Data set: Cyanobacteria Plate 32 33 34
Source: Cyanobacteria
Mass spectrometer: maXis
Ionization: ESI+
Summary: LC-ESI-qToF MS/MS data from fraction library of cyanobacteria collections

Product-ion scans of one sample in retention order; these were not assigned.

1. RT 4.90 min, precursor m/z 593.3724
m/z 309.2046 intensité 100
m/z 149.0934 intensité 22
m/z 310.2076 intensité 21
m/z 291.1956 intensité 7
m/z 343.1750 intensité 5
m/z 325.1695 intensité 5
m/z 166.0951 intensité 4
m/z 307.1588 intensité 4
m/z 311.2068 intensité 4
m/z 150.0983 intensité 4
m/z 323.1300 intensité 3

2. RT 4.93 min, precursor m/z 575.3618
m/z 291.1931 intensité 100
m/z 292.1957 intensité 18
m/z 309.2013 intensité 13
m/z 331.2854 intensité 10
m/z 313.2756 intensité 4
m/z 327.1961 intensité 3
m/z 363.0873 intensité 3
m/z 463.2973 intensité 3
m/z 307.1590 intensité 3

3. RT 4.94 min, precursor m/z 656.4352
m/z 656.4362 intensité 100
m/z 327.2293 intensité 11
m/z 393.2784 intensité 6
m/z 325.1661 intensité 5
m/z 286.1428 intensité 5
m/z 287.1431 intensité 4
m/z 328.2313 intensité 3
m/z 362.2477 intensité 3
m/z 316.1922 intensité 3
m/z 369.1936 intensité 3
m/z 387.2490 intensité 3
m/z 249.1660 intensité 3
m/z 264.1704 intensité 3
m/z 342.2124 intensité 3

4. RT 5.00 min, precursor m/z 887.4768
m/z 601.2601 intensité 100
m/z 313.1745 intensité 45
m/z 602.2613 intensité 42
m/z 597.2521 intensité 12
m/z 599.3846 intensité 12
m/z 603.2585 intensité 11
m/z 329.1691 intensité 9
m/z 353.2637 intensité 9
m/z 314.1740 intensité 8
m/z 229.0785 intensité 7
m/z 331.1810 intensité 6
m/z 313.2719 intensité 6
m/z 595.2515 intensité 5
m/z 579.2746 intensité 5

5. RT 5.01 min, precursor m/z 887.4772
m/z 601.2623 intensité 100
m/z 602.2651 intensité 22
m/z 313.1733 intensité 14
m/z 603.2635 intensité 14
m/z 313.2768 intensité 8
m/z 596.2466 intensité 7
m/z 604.2676 intensité 6
m/z 353.2657 intensité 5

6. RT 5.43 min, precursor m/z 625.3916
m/z 625.3909 intensité 100
m/z 291.1930 intensité 24
m/z 623.0386 intensité 13
m/z 622.0278 intensité 12
m/z 292.1972 intensité 11
m/z 393.9662 intensité 9
m/z 357.2082 intensité 8
m/z 293.2112 intensité 8
m/z 540.0119 intensité 6
m/z 622.4338 intensité 6
m/z 371.1284 intensité 5

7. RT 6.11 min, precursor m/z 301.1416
m/z 301.1408 intensité 100
m/z 299.0634 intensité 13
m/z 145.0988 intensité 12
m/z 266.9990 intensité 11
m/z 266.0192 intensité 8
m/z 107.0871 intensité 8
m/z 245.0838 intensité 8
m/z 281.0515 intensité 7
m/z 131.0865 intensité 7
m/z 130.0804 intensité 7
m/z 133.1036 intensité 6
m/z 265.0185 intensité 6
m/z 282.0503 intensité 6
m/z 201.1654 intensité 5

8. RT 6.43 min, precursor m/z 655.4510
m/z 207.0994 intensité 100
m/z 337.2357 intensité 95
m/z 338.2383 intensité 77
m/z 208.1020 intensité 38
m/z 341.2070 intensité 35
m/z 339.2403 intensité 31
m/z 319.2235 intensité 17
m/z 342.2111 intensité 12
m/z 177.1279 intensité 8
m/z 361.2429 intensité 6
m/z 229.0797 intensité 6
m/z 359.2188 intensité 5
m/z 209.1096 intensité 4
m/z 193.0865 intensité 3

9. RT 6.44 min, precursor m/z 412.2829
m/z 337.2348 intensité 100
m/z 207.0980 intensité 71
m/z 229.0748 intensité 14
m/z 337.2845 intensité 10
m/z 338.2377 intensité 8
m/z 353.2042 intensité 6
m/z 211.0681 intensité 6
m/z 371.2027 intensité 5

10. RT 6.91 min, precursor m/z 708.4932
m/z 708.4944 intensité 100
m/z 705.4812 intensité 8

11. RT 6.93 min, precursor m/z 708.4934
m/z 708.4930 intensité 100
m/z 429.2716 intensité 12
m/z 209.1311 intensité 11

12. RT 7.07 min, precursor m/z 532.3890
m/z 532.3888 intensité 100
m/z 349.1819 intensité 11
m/z 198.1094 intensité 6

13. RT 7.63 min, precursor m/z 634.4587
m/z 634.4587 intensité 100
m/z 632.4322 intensité 11

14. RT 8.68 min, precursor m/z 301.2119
m/z 301.2118 intensité 100
m/z 258.2512 intensité 38
m/z 257.2497 intensité 9
m/z 259.2544 intensité 8
m/z 276.2604 intensité 4
m/z 240.2400 intensité 4
m/z 257.2737 intensité 4
m/z 239.2423 intensité 3
m/z 260.2559 intensité 3

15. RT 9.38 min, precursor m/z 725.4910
m/z 725.4890 intensité 100
m/z 592.4514 intensité 10
m/z 467.2716 intensité 10
m/z 574.4493 intensité 8
m/z 281.2068 intensité 8
m/z 156.0258 intensité 8
m/z 575.4365 intensité 8
m/z 548.4598 intensité 7
m/z 310.2356 intensité 6
m/z 592.5178 intensité 5

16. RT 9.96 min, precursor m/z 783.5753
m/z 393.2985 intensité 100
m/z 413.2661 intensité 54
m/z 394.3007 intensité 28
m/z 414.2711 intensité 12
m/z 395.3046 intensité 6
m/z 301.1396 intensité 6
m/z 415.2712 intensité 4

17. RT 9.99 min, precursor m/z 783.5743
m/z 393.2986 intensité 100
m/z 413.2649 intensité 50
m/z 394.3011 intensité 39
m/z 414.2654 intensité 25
m/z 395.3059 intensité 9
m/z 301.1428 intensité 7
m/z 470.2721 intensité 6
m/z 281.1761 intensité 6

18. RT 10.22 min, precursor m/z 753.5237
m/z 753.5205 intensité 100
m/z 495.3001 intensité 10
m/z 620.4876 intensité 10
m/z 603.4894 intensité 9
m/z 592.4901 intensité 9
m/z 362.2680 intensité 9
m/z 337.0953 intensité 7
m/z 356.2389 intensité 7
m/z 621.4951 intensité 6
m/z 602.4717 intensité 5
m/z 413.2634 intensité 5
m/z 638.4935 intensité 5
m/z 363.2738 intensité 5
m/z 156.0250 intensité 4

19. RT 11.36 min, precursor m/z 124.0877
m/z 124.0867 intensité 100
m/z 107.0609 intensité 7
